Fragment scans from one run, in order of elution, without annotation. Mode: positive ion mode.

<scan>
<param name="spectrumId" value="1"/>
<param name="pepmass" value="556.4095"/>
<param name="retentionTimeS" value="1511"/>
<moz>556.413 103.036 539.381 385.207 287.258 339.198 540.380 386.217 279.140 341.188 493.368 323.181 437.341 340.211 371.223 367.200 481.356 295.171</moz>
<rel>1.00 0.87 0.85 0.56 0.50 0.31 0.21 0.13 0.13 0.12 0.10 0.10 0.10 0.09 0.09 0.09 0.07 0.07</rel>
</scan>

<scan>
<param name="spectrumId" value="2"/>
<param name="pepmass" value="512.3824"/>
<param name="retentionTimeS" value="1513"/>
<moz>103.037 495.363 341.185 121.063 295.177 287.259 327.203 301.139 496.344 133.080 342.181 323.167 297.156 477.334 478.327 493.340 276.148 296.226</moz>
<rel>1.00 0.86 0.77 0.52 0.44 0.41 0.32 0.21 0.21 0.20 0.16 0.14 0.14 0.13 0.12 0.11 0.10 0.09</rel>
</scan>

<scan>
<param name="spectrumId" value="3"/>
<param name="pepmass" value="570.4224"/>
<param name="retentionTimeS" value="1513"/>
<moz>553.398 570.415 568.469 301.153 554.389 568.315 567.359 95.085 273.192 294.084 368.347 359.308 313.283 534.295 227.201 291.229 274.191 434.237</moz>
<rel>1.00 0.70 0.45 0.26 0.26 0.19 0.18 0.18 0.17 0.16 0.16 0.15 0.15 0.13 0.13 0.12 0.11 0.11</rel>
</scan>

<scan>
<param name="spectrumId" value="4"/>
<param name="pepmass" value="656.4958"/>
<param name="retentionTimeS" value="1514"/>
<moz>656.493 639.472 640.454 331.256 654.414 309.229 641.467 349.249 407.276 367.255 363.195 638.374 278.219 653.378 425.334 157.127 377.220 398.193</moz>
<rel>1.00 0.28 0.17 0.12 0.07 0.07 0.05 0.05 0.05 0.05 0.04 0.04 0.04 0.04 0.04 0.03 0.03 0.03</rel>
</scan>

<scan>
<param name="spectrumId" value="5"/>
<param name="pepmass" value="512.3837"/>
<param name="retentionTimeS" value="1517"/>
<moz>103.036 495.352 341.182 295.173 287.261 496.361 323.166 121.066 327.200 342.179 437.346 297.173 449.343 510.314 450.342 283.170 279.144 288.263</moz>
<rel>1.00 0.72 0.59 0.43 0.31 0.22 0.13 0.12 0.11 0.11 0.10 0.10 0.09 0.09 0.07 0.07 0.07 0.05</rel>
</scan>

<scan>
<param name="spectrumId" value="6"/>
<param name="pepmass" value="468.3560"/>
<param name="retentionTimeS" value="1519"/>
<moz>103.036 297.155 451.325 287.252 429.296 405.319 452.322 131.071 279.141 349.301 466.285 430.295 117.091 147.068 283.169 288.259 393.324 407.318</moz>
<rel>1.00 0.78 0.65 0.26 0.25 0.23 0.22 0.14 0.11 0.10 0.09 0.08 0.07 0.07 0.06 0.06 0.06 0.05</rel>
</scan>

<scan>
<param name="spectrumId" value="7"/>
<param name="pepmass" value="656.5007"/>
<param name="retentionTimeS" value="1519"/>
<moz>656.494 639.469 640.475 291.219 115.071 349.257 367.275 331.246 273.202 157.127 654.398 519.400 117.090 309.219 653.425 407.294 654.599 641.485</moz>
<rel>1.00 0.38 0.16 0.10 0.08 0.07 0.06 0.05 0.04 0.04 0.04 0.04 0.03 0.03 0.03 0.03 0.02 0.02</rel>
</scan>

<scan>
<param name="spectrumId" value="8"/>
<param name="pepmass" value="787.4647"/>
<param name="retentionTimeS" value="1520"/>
<moz>787.461 383.216 259.092 380.274 381.279 675.379 384.206 371.267 751.619 783.070 563.495 383.075</moz>
<rel>1.00 0.01 0.01 0.01 0.01 0.01 0.01 0.01 0.01 0.01 0.01 0.01</rel>
</scan>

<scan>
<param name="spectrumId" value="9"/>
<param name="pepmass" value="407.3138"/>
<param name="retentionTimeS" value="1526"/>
<moz>371.301 373.300 372.294 405.285 229.901 105.081 342.220 95.077 277.232 321.243 105.026 110.106 327.260 297.259 347.177 369.245 259.177 347.346</moz>
<rel>1.00 0.24 0.13 0.11 0.09 0.09 0.09 0.08 0.08 0.08 0.08 0.08 0.08 0.07 0.07 0.07 0.06 0.06</rel>
</scan>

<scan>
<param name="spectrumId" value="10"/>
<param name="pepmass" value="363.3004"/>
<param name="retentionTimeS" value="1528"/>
<moz>361.227 329.250 297.173 91.053 106.058 112.030 103.043 254.242 343.114 273.251 305.183 130.100 265.959 116.865 272.086 361.124 331.109 99.961</moz>
<rel>1.00 0.67 0.41 0.39 0.33 0.33 0.32 0.31 0.28 0.27 0.27 0.26 0.26 0.25 0.25 0.24 0.22 0.20</rel>
</scan>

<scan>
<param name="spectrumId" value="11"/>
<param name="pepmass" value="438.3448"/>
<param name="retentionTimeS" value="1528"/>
<moz>419.309 421.310 109.100 436.307 400.286 120.040 401.285 418.298 422.322 315.179 263.228 418.466 106.086 276.237 100.104 297.226 227.205 137.130</moz>
<rel>1.00 0.90 0.87 0.87 0.85 0.79 0.79 0.76 0.49 0.46 0.36 0.34 0.33 0.32 0.31 0.30 0.29 0.29</rel>
</scan>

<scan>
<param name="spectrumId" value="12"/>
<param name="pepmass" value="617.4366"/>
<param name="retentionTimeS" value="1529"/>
<moz>371.299 283.172 353.215 133.084 603.413 614.340 301.277 615.367 117.091 372.291 335.251 584.332 599.437 573.390 291.229 614.463 258.250 265.154</moz>
<rel>1.00 0.95 0.94 0.81 0.74 0.73 0.71 0.70 0.66 0.56 0.50 0.50 0.48 0.47 0.44 0.44 0.41 0.40</rel>
</scan>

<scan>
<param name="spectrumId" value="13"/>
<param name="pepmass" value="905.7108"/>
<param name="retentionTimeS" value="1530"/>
<moz>799.640 772.500 423.299 771.494 890.658 800.657 197.093 817.653 798.664 507.296 341.323 648.516 797.627 374.226 502.242 95.075 341.144 349.260</moz>
<rel>1.00 0.67 0.45 0.40 0.39 0.31 0.24 0.23 0.22 0.20 0.19 0.19 0.18 0.18 0.17 0.17 0.17 0.17</rel>
</scan>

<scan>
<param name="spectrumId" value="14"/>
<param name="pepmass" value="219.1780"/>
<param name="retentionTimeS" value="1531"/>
<moz>105.067 104.062 91.046 107.071 115.028 146.066 130.075 129.067 91.886 119.077 145.079 116.057 118.044 187.789</moz>
<rel>1.00 0.46 0.42 0.26 0.26 0.23 0.22 0.21 0.20 0.20 0.19 0.17 0.12 0.05</rel>
</scan>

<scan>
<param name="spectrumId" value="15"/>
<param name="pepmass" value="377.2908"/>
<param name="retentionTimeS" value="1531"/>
<moz>375.249 107.075 363.317 357.247 118.072 361.224 278.213 287.254 95.072 311.887 123.105 313.241 375.128 303.177 342.306 106.059 319.239 120.042</moz>
<rel>1.00 0.16 0.15 0.15 0.13 0.12 0.12 0.11 0.11 0.10 0.10 0.09 0.09 0.09 0.09 0.09 0.09 0.09</rel>
</scan>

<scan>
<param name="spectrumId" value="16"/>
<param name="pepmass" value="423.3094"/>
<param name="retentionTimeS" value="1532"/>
<moz>423.306 371.293 372.296 339.260 407.310 279.223 387.259 390.319 109.103 389.316 119.083 133.073</moz>
<rel>1.00 0.39 0.14 0.03 0.02 0.02 0.02 0.01 0.01 0.01 0.01 0.01</rel>
</scan>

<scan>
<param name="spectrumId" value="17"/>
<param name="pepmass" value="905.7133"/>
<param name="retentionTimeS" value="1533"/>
<moz>799.661 798.649 800.654 292.216 675.495 771.484 889.692 110.102 423.305 890.669 349.265 607.431 121.102 891.633 401.261 649.470 817.651 265.146</moz>
<rel>1.00 0.58 0.22 0.20 0.18 0.17 0.17 0.16 0.16 0.16 0.15 0.15 0.15 0.15 0.14 0.14 0.14 0.12</rel>
</scan>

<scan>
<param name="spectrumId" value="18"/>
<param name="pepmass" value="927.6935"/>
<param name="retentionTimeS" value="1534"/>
<moz>541.426 401.321 423.310 337.256 495.215 518.237 842.530 564.264 347.243 459.395 610.501 105.095 355.239 916.662 650.180 312.305 368.203 496.329</moz>
<rel>1.00 0.93 0.91 0.89 0.67 0.64 0.59 0.58 0.55 0.55 0.55 0.51 0.49 0.49 0.47 0.45 0.45 0.44</rel>
</scan>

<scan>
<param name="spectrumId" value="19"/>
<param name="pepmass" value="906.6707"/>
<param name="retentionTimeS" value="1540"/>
<moz>423.300 541.338 891.682 509.302 327.320 506.372 349.237 505.321 409.324 292.235 307.169 377.339 466.414 800.681 439.316 465.411 614.343 428.294</moz>
<rel>1.00 0.87 0.72 0.69 0.56 0.56 0.50 0.50 0.47 0.46 0.45 0.45 0.45 0.45 0.44 0.42 0.42 0.41</rel>
</scan>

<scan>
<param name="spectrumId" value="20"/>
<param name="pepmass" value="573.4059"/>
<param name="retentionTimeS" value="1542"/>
<moz>291.231 571.320 403.229 335.252 317.238 133.085 292.236 121.072 427.294 336.294 397.245 301.254 361.239 529.394 105.081 290.173 91.039 297.257</moz>
<rel>1.00 0.31 0.19 0.18 0.14 0.14 0.13 0.12 0.11 0.10 0.09 0.09 0.09 0.09 0.07 0.07 0.07 0.07</rel>
</scan>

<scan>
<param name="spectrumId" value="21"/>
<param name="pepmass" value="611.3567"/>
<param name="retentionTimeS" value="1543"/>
<moz>611.355 609.380 609.068 469.391 331.225 608.422</moz>
<rel>1.00 0.02 0.01 0.01 0.01 0.01</rel>
</scan>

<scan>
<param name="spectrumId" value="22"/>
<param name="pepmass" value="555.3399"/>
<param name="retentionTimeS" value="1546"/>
<moz>555.340 552.356 553.373 539.429 421.222 117.090 552.843 466.231 538.379 459.301 540.394 379.330 399.262 367.258 292.120 358.325 537.375 423.312</moz>
<rel>1.00 0.19 0.06 0.03 0.02 0.02 0.02 0.02 0.02 0.01 0.01 0.01 0.01 0.01 0.01 0.01 0.01 0.01</rel>
</scan>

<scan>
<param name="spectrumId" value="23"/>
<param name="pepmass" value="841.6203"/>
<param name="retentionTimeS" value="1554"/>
<moz>841.615 646.510 449.382 827.406 828.588 423.294 297.273 573.493 824.609 483.443 812.590 827.620 680.643 509.476 407.321 594.848 647.549 297.168</moz>
<rel>1.00 0.11 0.08 0.08 0.08 0.07 0.06 0.06 0.06 0.06 0.06 0.05 0.05 0.05 0.05 0.05 0.05 0.05</rel>
</scan>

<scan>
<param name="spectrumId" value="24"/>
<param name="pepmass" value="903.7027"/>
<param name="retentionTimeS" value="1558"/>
<moz>889.641 407.300 291.217 465.332 115.069 797.640 796.619 798.643 771.468 95.072 890.629 117.085 523.416 796.818 264.118 263.128 774.701 581.411</moz>
<rel>1.00 0.60 0.55 0.54 0.46 0.45 0.43 0.37 0.35 0.34 0.26 0.26 0.24 0.23 0.23 0.22 0.20 0.20</rel>
</scan>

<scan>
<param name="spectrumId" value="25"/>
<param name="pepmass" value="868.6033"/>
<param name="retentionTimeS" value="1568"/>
<moz>261.224 376.267 375.247 852.566 309.160 445.380 467.413 396.161 299.243 446.188 476.360 454.349 471.272 563.532 810.493 443.355 469.237 835.549</moz>
<rel>1.00 0.67 0.65 0.50 0.48 0.46 0.46 0.45 0.43 0.41 0.41 0.38 0.38 0.38 0.38 0.37 0.37 0.37</rel>
</scan>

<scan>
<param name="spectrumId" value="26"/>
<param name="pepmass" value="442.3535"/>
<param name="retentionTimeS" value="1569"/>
<moz>315.185 271.164 380.380 291.229 426.309 440.417 424.220 301.128 412.253 407.327 409.347 99.049 103.028 121.055 126.056 406.267 305.203 271.003</moz>
<rel>1.00 0.71 0.37 0.35 0.33 0.30 0.28 0.26 0.23 0.19 0.18 0.18 0.18 0.18 0.17 0.17 0.16 0.15</rel>
</scan>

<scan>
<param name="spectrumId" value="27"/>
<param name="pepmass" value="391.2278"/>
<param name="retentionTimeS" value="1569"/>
<moz>391.226 375.314 373.919 311.239 389.189 93.072 315.181 388.322 260.070 357.234 373.242 389.413 109.114 350.237 349.071 263.132 299.032 269.262</moz>
<rel>1.00 0.17 0.10 0.09 0.08 0.07 0.07 0.06 0.06 0.06 0.06 0.05 0.05 0.05 0.05 0.05 0.05 0.04</rel>
</scan>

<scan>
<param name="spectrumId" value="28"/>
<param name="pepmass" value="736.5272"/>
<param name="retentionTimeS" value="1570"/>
<moz>736.522 719.491 720.493 733.554 734.551 305.238 427.229 375.254 548.336 579.331 261.222 721.489 309.196 133.086 397.239 428.234 549.329 393.297</moz>
<rel>1.00 0.28 0.15 0.08 0.07 0.06 0.05 0.04 0.04 0.03 0.03 0.03 0.02 0.02 0.02 0.02 0.02 0.02</rel>
</scan>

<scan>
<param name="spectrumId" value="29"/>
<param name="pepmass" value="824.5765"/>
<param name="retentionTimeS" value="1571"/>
<moz>824.573 808.545 807.537 261.219 423.314 305.260 427.243 262.218 375.250 424.304 273.231 366.270 306.261 376.262 809.516 353.267 546.485 133.094</moz>
<rel>1.00 0.20 0.14 0.12 0.08 0.08 0.07 0.07 0.07 0.06 0.06 0.05 0.05 0.04 0.04 0.04 0.04 0.03</rel>
</scan>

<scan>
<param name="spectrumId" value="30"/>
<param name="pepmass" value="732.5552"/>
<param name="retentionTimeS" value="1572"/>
<moz>547.331 719.495 423.304 548.334 549.330 425.226 590.527 591.542 331.241 729.500 327.199 589.532 133.084 353.230 305.246 375.249 261.224 427.237</moz>
<rel>1.00 0.40 0.35 0.32 0.17 0.11 0.11 0.11 0.10 0.10 0.09 0.08 0.08 0.08 0.08 0.07 0.07 0.07</rel>
</scan>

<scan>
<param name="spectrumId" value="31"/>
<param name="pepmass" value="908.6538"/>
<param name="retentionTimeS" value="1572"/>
<moz>299.257 423.305 895.622 561.473 419.277 639.436 551.522 323.139 396.318 679.570 347.239 478.273 553.512 469.277 261.216 457.449 463.327 421.333</moz>
<rel>1.00 0.74 0.64 0.61 0.56 0.47 0.46 0.45 0.45 0.44 0.43 0.43 0.43 0.42 0.40 0.40 0.40 0.39</rel>
</scan>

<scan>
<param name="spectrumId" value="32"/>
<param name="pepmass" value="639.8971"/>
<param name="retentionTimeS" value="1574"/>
<moz>105.065 331.226 637.466 620.432 332.227 619.422 636.468 638.253 103.044 459.261 493.298 291.227 329.178 353.213 477.247 309.177 283.199 303.144</moz>
<rel>1.00 0.80 0.26 0.22 0.20 0.11 0.10 0.10 0.09 0.09 0.09 0.07 0.06 0.06 0.06 0.05 0.05 0.05</rel>
</scan>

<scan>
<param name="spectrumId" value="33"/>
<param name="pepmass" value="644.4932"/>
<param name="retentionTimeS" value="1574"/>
<moz>459.277 644.485 460.288 642.449 510.277 332.224 629.407 628.488 631.434 507.310 331.214 641.517 106.081 369.336 309.204 491.161 613.420 627.472</moz>
<rel>1.00 0.56 0.25 0.08 0.07 0.05 0.05 0.05 0.05 0.05 0.04 0.04 0.04 0.04 0.04 0.04 0.04 0.04</rel>
</scan>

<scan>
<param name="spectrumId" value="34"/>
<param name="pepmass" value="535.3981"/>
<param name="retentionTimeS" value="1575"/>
<moz>533.338 497.341 120.039 357.294 498.354 407.296 291.214 484.292 465.330 520.330 331.250 349.240 485.283 517.201 499.351 482.307 309.160 518.329</moz>
<rel>1.00 0.80 0.62 0.60 0.60 0.57 0.51 0.49 0.44 0.42 0.41 0.41 0.40 0.36 0.35 0.34 0.34 0.33</rel>
</scan>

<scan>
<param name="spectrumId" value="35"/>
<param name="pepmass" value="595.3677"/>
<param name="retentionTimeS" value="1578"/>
<moz>105.065 315.160 536.299 593.438 575.392 340.234 106.068 537.294 301.136 576.414 353.220 592.421 449.266 291.239 357.263 477.259 576.094 302.145</moz>
<rel>1.00 0.27 0.23 0.18 0.14 0.12 0.12 0.11 0.11 0.10 0.09 0.07 0.06 0.06 0.06 0.05 0.05 0.05</rel>
</scan>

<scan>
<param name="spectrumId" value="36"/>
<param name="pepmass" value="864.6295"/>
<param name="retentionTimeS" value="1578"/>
<moz>848.601 627.442 394.251 398.252 467.287 249.139 851.542 371.250 751.354 131.072 578.174 264.099 349.265 395.275 457.253 256.146 353.197 370.657</moz>
<rel>1.00 0.47 0.46 0.46 0.46 0.45 0.44 0.43 0.41 0.40 0.40 0.38 0.38 0.38 0.38 0.37 0.37 0.37</rel>
</scan>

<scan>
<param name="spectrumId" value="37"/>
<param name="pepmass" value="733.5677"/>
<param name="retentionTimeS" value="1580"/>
<moz>661.518 719.497 662.513 109.094 659.497 197.086 660.529 121.062 95.081 151.077 123.111 469.327 423.317 720.482 701.497 663.527 291.237 730.482</moz>
<rel>1.00 0.92 0.75 0.46 0.36 0.28 0.25 0.21 0.21 0.20 0.18 0.18 0.15 0.15 0.14 0.14 0.13 0.13</rel>
</scan>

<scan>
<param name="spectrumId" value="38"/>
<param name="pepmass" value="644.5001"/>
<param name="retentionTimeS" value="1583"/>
<moz>459.279 644.491 460.286 631.435 627.463 415.271 461.293 305.246 309.189 491.293 642.427 303.237</moz>
<rel>1.00 0.63 0.27 0.22 0.09 0.06 0.06 0.05 0.05 0.04 0.04 0.03</rel>
</scan>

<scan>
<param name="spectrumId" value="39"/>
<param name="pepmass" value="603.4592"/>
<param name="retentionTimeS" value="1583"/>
<moz>585.443 370.258 415.257 586.448 310.238 315.157 371.255 293.181 322.234 96.038 587.416 416.259 149.037 352.247 311.245 601.468 600.451 291.232</moz>
<rel>1.00 0.67 0.37 0.36 0.34 0.30 0.24 0.22 0.20 0.17 0.16 0.15 0.14 0.13 0.12 0.11 0.09 0.09</rel>
</scan>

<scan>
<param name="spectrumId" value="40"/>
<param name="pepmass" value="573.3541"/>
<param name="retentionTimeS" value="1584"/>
<moz>105.067 385.205 361.251 570.433 386.215 362.252 363.249 103.035 571.438 339.208 329.193 364.241 133.090 291.236 353.198 371.224 556.322 341.198</moz>
<rel>1.00 0.78 0.56 0.28 0.28 0.27 0.21 0.20 0.16 0.14 0.13 0.11 0.09 0.09 0.08 0.08 0.08 0.08</rel>
</scan>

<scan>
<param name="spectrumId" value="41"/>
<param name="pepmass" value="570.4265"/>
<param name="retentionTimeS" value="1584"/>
<moz>385.208 361.247 103.036 570.421 386.210 105.071 339.197 568.315 553.414 367.203 371.234 279.153 362.245 567.329 297.150 363.262</moz>
<rel>1.00 0.32 0.25 0.22 0.19 0.16 0.14 0.08 0.07 0.07 0.05 0.04 0.04 0.04 0.03 0.03</rel>
</scan>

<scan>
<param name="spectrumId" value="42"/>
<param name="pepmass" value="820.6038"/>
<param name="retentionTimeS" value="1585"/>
<moz>820.601 423.302 804.557 807.529 803.584 301.273 437.288 117.088 636.397 367.214 802.540 370.232 436.207 133.091 401.409 478.387 385.349 549.510</moz>
<rel>1.00 0.32 0.19 0.14 0.12 0.08 0.05 0.05 0.04 0.04 0.04 0.04 0.03 0.03 0.03 0.03 0.03 0.03</rel>
</scan>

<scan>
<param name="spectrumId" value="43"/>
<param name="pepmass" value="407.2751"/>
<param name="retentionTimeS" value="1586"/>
<moz>407.279 369.312 387.231 353.281 405.152 110.984 131.086 319.206 405.041 278.148 391.297 91.050 356.923 372.302 381.293 169.099 373.220 390.302</moz>
<rel>1.00 0.02 0.02 0.01 0.01 0.01 0.01 0.01 0.01 0.01 0.01 0.01 0.01 0.01 0.01 0.01 0.01 0.01</rel>
</scan>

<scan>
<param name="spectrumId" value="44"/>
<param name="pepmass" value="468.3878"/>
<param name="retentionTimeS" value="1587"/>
<moz>410.271 466.337 451.376 319.219 431.316 95.083 283.177 305.266 452.365 276.197 262.249 331.237 415.319 295.188 291.213 450.274 315.161 450.394</moz>
<rel>1.00 0.79 0.47 0.46 0.42 0.38 0.37 0.34 0.33 0.32 0.31 0.28 0.28 0.26 0.25 0.25 0.24 0.24</rel>
</scan>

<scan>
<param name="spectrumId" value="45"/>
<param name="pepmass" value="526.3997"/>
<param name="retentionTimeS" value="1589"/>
<moz>341.181 361.251 103.035 342.182 526.396 295.176 323.165 509.394 343.221 327.200 524.318 297.163 362.259 307.259 523.321</moz>
<rel>1.00 0.33 0.18 0.17 0.15 0.12 0.10 0.08 0.06 0.06 0.04 0.04 0.03 0.03 0.03</rel>
</scan>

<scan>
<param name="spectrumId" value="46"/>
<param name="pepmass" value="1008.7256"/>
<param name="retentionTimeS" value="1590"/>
<moz>900.647 302.105 1008.735 919.663 901.656 918.647 340.109 937.661 955.683 936.667 342.137 920.674 902.661 973.702 991.693 954.702 956.683 938.657</moz>
<rel>1.00 0.93 0.86 0.86 0.76 0.74 0.60 0.57 0.53 0.52 0.49 0.39 0.27 0.26 0.25 0.24 0.23 0.22</rel>
</scan>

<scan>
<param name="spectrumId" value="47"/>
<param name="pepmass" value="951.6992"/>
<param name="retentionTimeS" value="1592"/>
<moz>844.635 845.637 846.639 863.652 862.651 796.632 843.617 797.635 448.265 197.082 421.237 123.118 341.315 795.630 695.482 516.336 626.440 109.099</moz>
<rel>1.00 0.87 0.33 0.17 0.17 0.13 0.12 0.10 0.09 0.09 0.08 0.07 0.05 0.05 0.05 0.05 0.05 0.05</rel>
</scan>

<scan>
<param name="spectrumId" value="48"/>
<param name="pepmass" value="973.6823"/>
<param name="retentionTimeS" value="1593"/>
<moz>973.678 778.620 777.603 912.649 927.674 928.694 926.642 779.598 423.306 780.621 911.655 959.636 969.222 631.403 821.480 110.058 381.225 837.564</moz>
<rel>1.00 0.12 0.09 0.06 0.05 0.05 0.04 0.04 0.03 0.03 0.02 0.02 0.02 0.02 0.02 0.02 0.02 0.02</rel>
</scan>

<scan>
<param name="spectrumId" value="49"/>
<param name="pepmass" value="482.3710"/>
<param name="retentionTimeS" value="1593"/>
<moz>297.153 103.035 361.247 279.142 464.432 298.164 465.371 307.258 133.084 291.225 343.250 275.195 480.501 385.306 344.232 480.327 104.033 315.180</moz>
<rel>1.00 0.44 0.28 0.13 0.10 0.10 0.08 0.07 0.06 0.05 0.05 0.04 0.04 0.04 0.04 0.03 0.03 0.03</rel>
</scan>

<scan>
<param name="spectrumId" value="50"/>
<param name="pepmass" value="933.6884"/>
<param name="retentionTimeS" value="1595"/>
<moz>827.597 828.591 535.405 876.830 289.144 821.358 341.323 411.315 583.320 260.174 421.321 501.436 609.576 397.169 423.278 396.220 527.208 541.342</moz>
<rel>1.00 0.43 0.37 0.35 0.35 0.33 0.30 0.30 0.29 0.29 0.28 0.28 0.28 0.27 0.27 0.27 0.27 0.27</rel>
</scan>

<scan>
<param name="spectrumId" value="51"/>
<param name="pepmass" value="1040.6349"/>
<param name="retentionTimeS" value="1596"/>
<moz>1040.620 105.066 329.186 423.312 330.183 373.213 319.234 327.209 523.338 1023.604 1024.639 529.336 564.470 356.248 442.216 685.455 687.467 331.200</moz>
<rel>1.00 0.52 0.18 0.07 0.07 0.06 0.05 0.05 0.05 0.04 0.04 0.04 0.04 0.04 0.04 0.04 0.04 0.04</rel>
</scan>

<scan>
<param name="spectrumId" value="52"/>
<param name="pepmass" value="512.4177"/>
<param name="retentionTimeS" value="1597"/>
<moz>327.201 328.199 495.374 510.568 283.172 133.082 510.309 303.221 367.270 459.324 509.437 105.058</moz>
<rel>1.00 0.14 0.10 0.09 0.06 0.05 0.05 0.04 0.04 0.04 0.03 0.03</rel>
</scan>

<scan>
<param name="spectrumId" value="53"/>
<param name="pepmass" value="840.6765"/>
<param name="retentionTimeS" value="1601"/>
<moz>751.616 752.623 750.632 150.051 423.300 769.620 354.236 424.307 260.156 328.243 410.308 534.446 341.307 546.415 615.491 151.057 343.247 283.250</moz>
<rel>1.00 0.68 0.34 0.13 0.12 0.11 0.11 0.11 0.10 0.10 0.09 0.09 0.08 0.08 0.08 0.08 0.08 0.08</rel>
</scan>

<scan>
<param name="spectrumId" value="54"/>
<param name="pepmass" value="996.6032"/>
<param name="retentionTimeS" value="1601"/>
<moz>996.595 105.065 329.192 330.192 980.581 106.082 551.360 397.246 523.321 467.255 501.369 539.848 723.963 511.332 373.214 553.327 522.240 831.518</moz>
<rel>1.00 0.60 0.23 0.14 0.12 0.08 0.07 0.05 0.05 0.04 0.04 0.04 0.04 0.04 0.04 0.04 0.04 0.04</rel>
</scan>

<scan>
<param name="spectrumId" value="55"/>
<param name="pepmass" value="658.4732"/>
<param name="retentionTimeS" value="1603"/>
<moz>641.459 103.037 642.459 445.363 301.272 473.245 656.507 643.469 353.230 459.289 655.437 302.275 463.386 638.486 429.247 279.140 639.303 443.294</moz>
<rel>1.00 0.42 0.39 0.26 0.22 0.21 0.16 0.14 0.12 0.12 0.11 0.11 0.09 0.09 0.08 0.07 0.07 0.07</rel>
</scan>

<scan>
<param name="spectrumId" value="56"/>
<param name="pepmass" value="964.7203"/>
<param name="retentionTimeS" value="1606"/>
<moz>964.721 117.085 349.275 948.741 949.693 423.306 407.283 697.478 291.213 292.229 514.226 950.622 517.407 947.723 408.318 467.291 501.385 768.482</moz>
<rel>1.00 0.43 0.27 0.23 0.20 0.19 0.16 0.14 0.13 0.12 0.12 0.12 0.12 0.11 0.11 0.11 0.11 0.11</rel>
</scan>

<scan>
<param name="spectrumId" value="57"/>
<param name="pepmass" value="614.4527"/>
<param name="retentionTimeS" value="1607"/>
<moz>614.456 597.429 301.275 103.034 429.239 598.430 430.243 612.362 415.246 612.510 599.426 411.252 367.197 611.385 315.263 302.279 287.267 327.207</moz>
<rel>1.00 0.47 0.19 0.18 0.18 0.17 0.06 0.06 0.06 0.06 0.05 0.05 0.04 0.04 0.04 0.03 0.03 0.03</rel>
</scan>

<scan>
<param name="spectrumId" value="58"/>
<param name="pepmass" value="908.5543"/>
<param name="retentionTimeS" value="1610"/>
<moz>105.066 467.288 894.534 892.534 551.480 468.306 789.518 893.534 500.213 309.196 449.332 499.354 269.171 327.290 596.345 137.124 427.272 774.432</moz>
<rel>1.00 0.53 0.40 0.31 0.29 0.28 0.26 0.22 0.22 0.21 0.21 0.21 0.20 0.20 0.20 0.20 0.20 0.19</rel>
</scan>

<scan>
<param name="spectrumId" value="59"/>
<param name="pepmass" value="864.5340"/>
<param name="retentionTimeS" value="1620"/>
<moz>425.211 744.449 105.068 775.585 459.381 776.594 848.501 329.195 374.222 464.281 594.368 727.557 694.447 849.463 330.180 434.430 745.429 426.211</moz>
<rel>1.00 0.98 0.91 0.81 0.69 0.67 0.65 0.49 0.48 0.47 0.47 0.45 0.45 0.45 0.38 0.37 0.36 0.35</rel>
</scan>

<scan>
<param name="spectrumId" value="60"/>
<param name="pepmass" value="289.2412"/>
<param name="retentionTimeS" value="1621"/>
<moz>107.078 270.179 120.081 190.793 273.179 106.092 115.046 109.095 104.950 117.057 93.052 242.006</moz>
<rel>1.00 0.82 0.56 0.55 0.55 0.53 0.48 0.41 0.39 0.33 0.15 0.15</rel>
</scan>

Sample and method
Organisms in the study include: Salinispora, Pseudomonas stutzeri, Pseudomonas plecoglossicida, Bacillus velezensis
Acquired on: micrOTOF-Q II
Preparation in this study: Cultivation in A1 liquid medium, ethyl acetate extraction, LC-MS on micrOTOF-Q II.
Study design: Marine bacterial isolates were grown in A1 liquid medium and extracted with ethyl acetate for molecular networking. The runs cover different isolates plus a medium control.
Extract: ethyl acetate
Medium: A1 liquid medium
Material: culture extract
Study: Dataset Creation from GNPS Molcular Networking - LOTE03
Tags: Marine, Bacteria
